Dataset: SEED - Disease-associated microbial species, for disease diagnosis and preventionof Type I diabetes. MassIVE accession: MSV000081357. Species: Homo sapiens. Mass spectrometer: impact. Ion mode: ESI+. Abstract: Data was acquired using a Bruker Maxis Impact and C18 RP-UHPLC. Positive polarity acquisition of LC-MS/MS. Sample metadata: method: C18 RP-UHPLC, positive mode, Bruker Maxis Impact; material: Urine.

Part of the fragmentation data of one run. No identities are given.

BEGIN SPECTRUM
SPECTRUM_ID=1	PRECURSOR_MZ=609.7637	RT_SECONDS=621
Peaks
90.9811: 3
135.0073: 2
158.9700: 5
226.9577: 4
337.1194: 4
362.8323: 2
447.3127: 2
590.0787: 30
590.3377: 2
590.4146: 27
590.7504: 11
591.0806: 8
607.3966: 2
609.7614: 100
END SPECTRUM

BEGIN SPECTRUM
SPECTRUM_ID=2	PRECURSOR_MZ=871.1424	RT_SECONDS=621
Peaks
117.0935: 44
175.1402: 33
186.1273: 47
226.9567: 68
233.1776: 37
389.2598: 74
447.3017: 87
505.3440: 54
563.3900: 69
564.3921: 38
621.4337: 100
679.4775: 90
737.5219: 63
795.5667: 45
END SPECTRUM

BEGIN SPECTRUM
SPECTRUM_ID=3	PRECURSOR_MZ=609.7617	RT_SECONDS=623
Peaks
129.9882: 1
132.9889: 1
135.0073: 1
158.9679: 1
216.9266: 1
226.9577: 1
270.9841: 1
337.1152: 2
447.2997: 1
467.3120: 1
590.0762: 3
590.4172: 3
590.7444: 1
609.7632: 100
END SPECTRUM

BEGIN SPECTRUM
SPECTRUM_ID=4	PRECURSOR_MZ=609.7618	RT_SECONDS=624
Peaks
117.0944: 1
226.9559: 1
409.2781: 1
590.0863: 1
590.4153: 1
609.7626: 100
END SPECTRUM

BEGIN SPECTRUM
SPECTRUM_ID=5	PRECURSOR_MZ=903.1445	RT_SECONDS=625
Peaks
117.0941: 1
186.1304: 1
226.9581: 1
362.9359: 1
447.3013: 1
505.3430: 1
563.3928: 1
621.4321: 1
679.4775: 1
873.6268: 2
874.1231: 1
901.6323: 7
903.1463: 100
END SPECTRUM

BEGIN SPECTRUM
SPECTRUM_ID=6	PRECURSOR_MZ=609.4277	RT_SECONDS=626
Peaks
389.2600: 1
609.4272: 100
END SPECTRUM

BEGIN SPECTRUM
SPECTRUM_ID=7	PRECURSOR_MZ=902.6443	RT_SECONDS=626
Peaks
186.1284: 1
226.9576: 1
389.2588: 1
447.3019: 1
505.3430: 1
563.3921: 1
621.4358: 1
795.5572: 1
902.6445: 100
END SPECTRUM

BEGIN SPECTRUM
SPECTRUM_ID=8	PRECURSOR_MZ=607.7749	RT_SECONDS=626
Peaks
90.9781: 43
129.9887: 39
158.9668: 72
226.9549: 52
265.9708: 71
371.2466: 37
380.2575: 43
389.2608: 85
438.2976: 39
447.3010: 100
448.3094: 36
496.3475: 40
505.3448: 72
563.3853: 55
END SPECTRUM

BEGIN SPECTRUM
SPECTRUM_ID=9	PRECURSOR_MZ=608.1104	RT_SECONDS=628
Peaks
129.9906: 49
158.9674: 41
226.9548: 49
265.9677: 57
313.2046: 38
331.2193: 34
380.2538: 36
389.2585: 52
409.2778: 40
447.3027: 94
467.3204: 50
505.3468: 100
563.3893: 81
604.2111: 39
END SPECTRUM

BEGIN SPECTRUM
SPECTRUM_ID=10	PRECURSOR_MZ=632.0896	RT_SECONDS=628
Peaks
158.9671: 15
226.9573: 41
609.0946: 4
609.4266: 79
609.7614: 100
610.0969: 56
610.4294: 28
610.7622: 8
END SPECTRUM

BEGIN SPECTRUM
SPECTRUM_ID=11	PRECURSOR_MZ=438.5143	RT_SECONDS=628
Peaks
436.2817: 4
438.5131: 100
END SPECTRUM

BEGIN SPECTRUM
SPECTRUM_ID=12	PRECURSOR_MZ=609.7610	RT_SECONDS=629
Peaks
389.2570: 1
447.3036: 1
609.7607: 100
END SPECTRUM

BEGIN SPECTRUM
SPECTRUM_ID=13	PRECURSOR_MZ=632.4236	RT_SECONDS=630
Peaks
90.9778: 5
158.9688: 16
226.9562: 40
608.7577: 5
609.4272: 100
609.7601: 96
610.0956: 71
610.4307: 31
610.7625: 6
END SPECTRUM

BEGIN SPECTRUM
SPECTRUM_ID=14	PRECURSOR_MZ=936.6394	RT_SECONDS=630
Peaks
901.6403: 4
902.6427: 100
903.1446: 90
903.6479: 58
904.1470: 24
904.6488: 8
END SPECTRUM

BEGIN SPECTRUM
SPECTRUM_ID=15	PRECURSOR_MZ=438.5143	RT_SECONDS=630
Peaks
436.2809: 2
438.5126: 100
END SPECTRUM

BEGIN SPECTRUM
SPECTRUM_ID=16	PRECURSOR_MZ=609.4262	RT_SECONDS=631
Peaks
608.7543: 2
609.0891: 2
609.4257: 90
609.5871: 1
609.7604: 100
END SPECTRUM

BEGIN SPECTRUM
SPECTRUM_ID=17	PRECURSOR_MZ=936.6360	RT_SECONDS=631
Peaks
902.6429: 100
903.1453: 93
903.6487: 62
904.1479: 27
904.6475: 9
END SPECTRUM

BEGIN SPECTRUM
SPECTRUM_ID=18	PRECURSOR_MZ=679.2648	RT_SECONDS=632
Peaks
226.9563: 4
337.1125: 50
338.1157: 11
365.1437: 100
366.1482: 34
END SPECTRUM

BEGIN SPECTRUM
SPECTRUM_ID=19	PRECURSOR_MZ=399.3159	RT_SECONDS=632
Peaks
129.9917: 13
158.9677: 4
337.1154: 2
379.3250: 2
397.2942: 3
399.3167: 100
END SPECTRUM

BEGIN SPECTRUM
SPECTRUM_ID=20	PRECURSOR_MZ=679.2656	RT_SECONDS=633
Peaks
226.9554: 6
337.1119: 58
338.1139: 7
365.1439: 100
366.1473: 23
367.1498: 4
END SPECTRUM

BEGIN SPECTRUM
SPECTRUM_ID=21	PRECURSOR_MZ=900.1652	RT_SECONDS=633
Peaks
117.0933: 63
157.1062: 42
157.1264: 49
226.9581: 71
352.9079: 41
389.2591: 57
447.3017: 64
505.3405: 68
563.3887: 90
621.4273: 69
679.4713: 79
680.4838: 44
737.5155: 100
795.5667: 56
END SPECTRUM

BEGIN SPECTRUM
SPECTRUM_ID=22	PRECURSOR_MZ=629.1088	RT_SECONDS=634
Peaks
90.9779: 4
158.9696: 8
226.9569: 12
609.4267: 100
609.7607: 83
610.0969: 36
610.4297: 17
610.7734: 5
627.4266: 8
629.1076: 95
END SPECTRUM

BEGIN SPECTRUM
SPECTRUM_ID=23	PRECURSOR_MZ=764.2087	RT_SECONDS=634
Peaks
158.9678: 4
216.9272: 11
226.9567: 22
727.5240: 4
728.0264: 7
744.8606: 88
745.1950: 92
745.5325: 51
745.8643: 29
746.2001: 12
760.5219: 5
760.8629: 4
762.5153: 5
764.2066: 100
END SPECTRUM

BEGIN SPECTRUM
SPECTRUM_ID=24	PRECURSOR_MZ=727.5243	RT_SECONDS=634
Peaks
158.9665: 5
216.9287: 6
226.9587: 12
707.9775: 5
708.2228: 7
708.4802: 7
724.2659: 9
724.5199: 7
724.7623: 5
724.8418: 5
725.5038: 6
725.8401: 6
725.9901: 5
727.5217: 100
END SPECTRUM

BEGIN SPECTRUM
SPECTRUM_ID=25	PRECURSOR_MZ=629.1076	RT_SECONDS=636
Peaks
90.9788: 1
117.0944: 1
158.9686: 3
216.9271: 1
218.9253: 3
226.9591: 5
447.3051: 1
609.4256: 22
609.7604: 25
610.0947: 11
610.4322: 2
610.7640: 2
627.4263: 2
629.1081: 100
END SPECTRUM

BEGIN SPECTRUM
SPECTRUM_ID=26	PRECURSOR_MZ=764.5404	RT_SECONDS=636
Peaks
158.9680: 3
216.9275: 3
226.9571: 12
727.5191: 3
728.0272: 4
744.8597: 41
745.1218: 3
745.1948: 56
745.5269: 27
745.8625: 17
746.2045: 7
746.5331: 3
761.1875: 3
764.5423: 100
END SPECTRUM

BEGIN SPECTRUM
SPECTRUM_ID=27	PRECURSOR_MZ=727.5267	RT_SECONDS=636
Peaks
158.9666: 6
226.9559: 9
706.8253: 5
707.1729: 8
708.2370: 8
709.4969: 5
709.7537: 6
710.0050: 5
724.0081: 5
724.2623: 7
724.5200: 13
725.5021: 8
725.8477: 6
727.5274: 100
END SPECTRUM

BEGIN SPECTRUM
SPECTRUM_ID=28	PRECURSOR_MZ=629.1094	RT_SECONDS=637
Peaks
90.9784: 1
158.9675: 1
226.9550: 2
389.2609: 1
409.2782: 1
467.3207: 1
505.3505: 1
609.4274: 4
609.7615: 4
610.0897: 1
610.4254: 1
621.4376: 1
627.4321: 1
629.1088: 100
END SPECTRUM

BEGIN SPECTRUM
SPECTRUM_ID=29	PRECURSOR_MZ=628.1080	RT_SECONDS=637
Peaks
80.9506: 3
158.9679: 15
216.9289: 15
218.9263: 6
226.9573: 22
389.2584: 3
467.3176: 3
505.3434: 3
563.3835: 4
609.4255: 25
609.7618: 19
610.0974: 7
621.4391: 5
628.1028: 100
END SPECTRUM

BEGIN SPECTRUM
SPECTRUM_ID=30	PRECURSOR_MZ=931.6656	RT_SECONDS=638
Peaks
115.0775: 1
158.9690: 1
226.9560: 1
233.1795: 1
265.9695: 1
389.2613: 1
505.3535: 1
737.5195: 1
902.6447: 10
903.1445: 7
903.6405: 2
907.2740: 1
929.6092: 1
931.6660: 100
END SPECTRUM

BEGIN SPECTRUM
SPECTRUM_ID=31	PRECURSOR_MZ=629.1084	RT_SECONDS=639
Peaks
158.9680: 1
226.9575: 1
447.3012: 1
563.3870: 1
609.4237: 1
609.7616: 1
627.4222: 1
629.1082: 100
END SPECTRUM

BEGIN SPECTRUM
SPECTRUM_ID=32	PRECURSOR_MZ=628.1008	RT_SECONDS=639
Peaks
158.9689: 4
216.9276: 7
218.9247: 3
226.9554: 12
389.2596: 5
438.2957: 4
447.2994: 6
496.3369: 3
505.3419: 5
563.3893: 3
609.4293: 7
609.7608: 5
621.4268: 3
628.1033: 100
END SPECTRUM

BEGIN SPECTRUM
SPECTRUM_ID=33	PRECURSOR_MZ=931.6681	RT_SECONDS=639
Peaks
157.1254: 1
226.9558: 1
265.9686: 1
447.3028: 1
505.3481: 1
621.4172: 1
622.4301: 1
679.4724: 1
853.5883: 1
902.6425: 2
903.1446: 2
931.6643: 100
END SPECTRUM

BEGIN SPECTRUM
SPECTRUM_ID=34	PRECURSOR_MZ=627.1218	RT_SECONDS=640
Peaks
158.9694: 46
175.1370: 19
216.9271: 70
226.9563: 100
351.2310: 14
380.2625: 14
389.2574: 19
409.2791: 30
429.2942: 14
447.3017: 28
467.3204: 19
505.3438: 23
563.3852: 16
621.4286: 19
END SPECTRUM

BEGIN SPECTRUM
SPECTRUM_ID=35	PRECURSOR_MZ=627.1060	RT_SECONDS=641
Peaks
90.9762: 21
158.9631: 38
216.9221: 50
226.9513: 100
380.2461: 33
389.2451: 39
409.2694: 19
438.2849: 22
447.2900: 45
448.2907: 17
467.3063: 21
505.3303: 23
563.3790: 31
621.4144: 20
END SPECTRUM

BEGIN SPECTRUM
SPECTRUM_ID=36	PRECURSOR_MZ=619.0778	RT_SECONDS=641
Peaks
117.0909: 19
226.9525: 17
351.2242: 17
389.2491: 25
400.2648: 16
409.2658: 30
409.7685: 15
438.2916: 37
438.7885: 19
467.3048: 32
525.3467: 18
540.0006: 46
617.4117: 14
619.0770: 100
END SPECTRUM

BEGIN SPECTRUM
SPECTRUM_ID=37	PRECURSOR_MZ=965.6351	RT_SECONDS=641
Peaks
226.9512: 8
930.6326: 5
931.6415: 100
932.1428: 100
932.6473: 68
933.1462: 27
933.6535: 5
END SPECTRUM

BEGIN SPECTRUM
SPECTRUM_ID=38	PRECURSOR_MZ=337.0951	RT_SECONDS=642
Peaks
335.1722: 10
337.0955: 100
END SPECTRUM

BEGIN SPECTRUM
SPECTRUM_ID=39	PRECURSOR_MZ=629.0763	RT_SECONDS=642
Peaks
389.2403: 1
621.4039: 1
629.0762: 100
END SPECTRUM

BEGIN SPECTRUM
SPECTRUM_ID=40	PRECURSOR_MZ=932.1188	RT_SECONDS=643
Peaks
186.1194: 1
226.9434: 1
505.3137: 1
621.4017: 1
679.4403: 1
737.4786: 1
930.6094: 4
932.1185: 100
END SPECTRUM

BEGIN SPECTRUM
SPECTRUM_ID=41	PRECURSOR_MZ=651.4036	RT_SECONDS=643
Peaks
337.0953: 92
338.0984: 21
628.7421: 71
629.0766: 100
629.4113: 62
629.7453: 28
630.0812: 7
END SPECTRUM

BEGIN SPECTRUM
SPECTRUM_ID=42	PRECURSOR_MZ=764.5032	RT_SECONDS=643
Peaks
158.9593: 1
216.9163: 2
218.9134: 1
226.9445: 5
438.2785: 1
744.8226: 7
745.1570: 8
745.4892: 4
745.8256: 3
746.1600: 1
760.8254: 1
761.1577: 1
762.7232: 1
764.5038: 100
END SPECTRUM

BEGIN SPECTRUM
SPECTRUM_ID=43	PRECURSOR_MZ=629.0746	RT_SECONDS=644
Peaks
628.0673: 3
628.4015: 3
628.7396: 89
629.0745: 100
629.2787: 1
629.4089: 67
END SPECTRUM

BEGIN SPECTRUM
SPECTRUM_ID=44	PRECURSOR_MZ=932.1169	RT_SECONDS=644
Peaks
621.3957: 1
679.4293: 1
930.6057: 2
932.1166: 100
END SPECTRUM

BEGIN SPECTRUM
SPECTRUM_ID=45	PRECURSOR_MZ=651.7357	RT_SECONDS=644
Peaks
337.0943: 100
338.0973: 22
628.7398: 89
629.0753: 93
629.4084: 64
629.7439: 26
630.0791: 11
END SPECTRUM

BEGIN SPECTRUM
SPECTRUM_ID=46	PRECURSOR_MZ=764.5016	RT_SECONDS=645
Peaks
158.9609: 1
216.9151: 1
226.9448: 4
409.2561: 1
438.2720: 1
467.2948: 1
554.3510: 1
744.8193: 4
745.1532: 5
745.4836: 3
745.8214: 2
761.5002: 1
762.7293: 1
764.5018: 100
END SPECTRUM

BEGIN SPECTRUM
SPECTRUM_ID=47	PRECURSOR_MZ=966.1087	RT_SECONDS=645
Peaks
226.9454: 7
931.6154: 100
932.1170: 83
932.6189: 52
933.1208: 26
933.6204: 9
END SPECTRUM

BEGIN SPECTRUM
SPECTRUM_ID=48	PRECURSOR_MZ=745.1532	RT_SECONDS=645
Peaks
129.9828: 3
158.9585: 3
226.9450: 6
265.9515: 5
362.9161: 2
409.2564: 1
447.2740: 1
467.3010: 1
621.3994: 1
629.4033: 1
741.4779: 5
741.8153: 3
742.1519: 1
745.1555: 100
END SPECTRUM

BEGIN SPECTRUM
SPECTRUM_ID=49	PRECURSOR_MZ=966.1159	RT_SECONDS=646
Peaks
226.9448: 4
931.6144: 100
932.1160: 87
932.6161: 49
933.1147: 24
933.6156: 9
END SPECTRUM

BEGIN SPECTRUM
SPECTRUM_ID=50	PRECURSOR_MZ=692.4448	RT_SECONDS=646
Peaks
158.9580: 18
197.9712: 4
216.9158: 44
226.9433: 63
265.9521: 6
284.8997: 5
352.8812: 9
628.7413: 10
629.0752: 7
672.0922: 4
672.4298: 8
672.7649: 5
690.3954: 6
692.4453: 100
END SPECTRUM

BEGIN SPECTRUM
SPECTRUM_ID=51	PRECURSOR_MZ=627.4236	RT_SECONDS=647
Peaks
158.9602: 33
216.9148: 57
226.9460: 100
389.2390: 85
409.2527: 35
438.2790: 36
438.7744: 33
447.2772: 69
467.2935: 41
496.3185: 46
505.3206: 77
563.3586: 57
621.4009: 88
622.4070: 36
END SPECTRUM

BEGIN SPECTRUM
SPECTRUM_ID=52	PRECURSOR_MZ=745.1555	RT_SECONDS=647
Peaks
158.9582: 3
216.9172: 2
226.9444: 10
265.9528: 6
380.2358: 3
629.0745: 2
679.4352: 2
733.4514: 2
741.1432: 2
741.4763: 7
741.8151: 6
742.1451: 3
743.4561: 3
745.1567: 100
END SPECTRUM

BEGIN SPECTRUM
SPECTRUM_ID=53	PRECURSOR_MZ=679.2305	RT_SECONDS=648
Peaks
226.9457: 4
337.0958: 38
338.0994: 12
365.1247: 100
366.1281: 24
677.4385: 31
END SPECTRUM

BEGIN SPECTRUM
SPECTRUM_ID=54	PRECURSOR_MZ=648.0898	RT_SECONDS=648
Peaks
226.9474: 6
337.0947: 98
338.0977: 15
628.7424: 100
629.0759: 90
629.4099: 49
629.7447: 19
630.0800: 5
648.0877: 41
END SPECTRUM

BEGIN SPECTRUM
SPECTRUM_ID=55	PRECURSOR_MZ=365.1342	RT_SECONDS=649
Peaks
90.9763: 86
158.9639: 48
226.9500: 17
243.0986: 8
365.1341: 100
END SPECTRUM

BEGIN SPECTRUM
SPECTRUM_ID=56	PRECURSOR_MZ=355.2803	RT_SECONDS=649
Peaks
80.9476: 3
90.9753: 10
158.9629: 3
216.9202: 3
353.2212: 3
355.2802: 100
END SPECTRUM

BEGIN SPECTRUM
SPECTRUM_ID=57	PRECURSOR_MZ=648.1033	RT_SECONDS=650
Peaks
226.9498: 4
337.1032: 91
338.1069: 11
628.7590: 76
629.0922: 59
629.4271: 35
629.7604: 16
648.1044: 100
END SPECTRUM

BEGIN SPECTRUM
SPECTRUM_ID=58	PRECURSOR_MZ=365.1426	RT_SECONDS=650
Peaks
90.9778: 96
158.9674: 57
161.0255: 5
226.9560: 24
243.1002: 5
365.1422: 100
END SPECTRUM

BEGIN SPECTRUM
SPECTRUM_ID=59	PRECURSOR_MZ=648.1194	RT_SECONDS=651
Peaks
226.9554: 3
337.1110: 59
338.1136: 9
628.7714: 26
629.1060: 27
629.4409: 13
629.7762: 6
630.1093: 2
648.1190: 100
END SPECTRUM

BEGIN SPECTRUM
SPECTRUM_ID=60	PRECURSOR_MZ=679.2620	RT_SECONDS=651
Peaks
158.9675: 4
337.1118: 39
338.1145: 15
365.1427: 100
366.1472: 21
677.4694: 38
END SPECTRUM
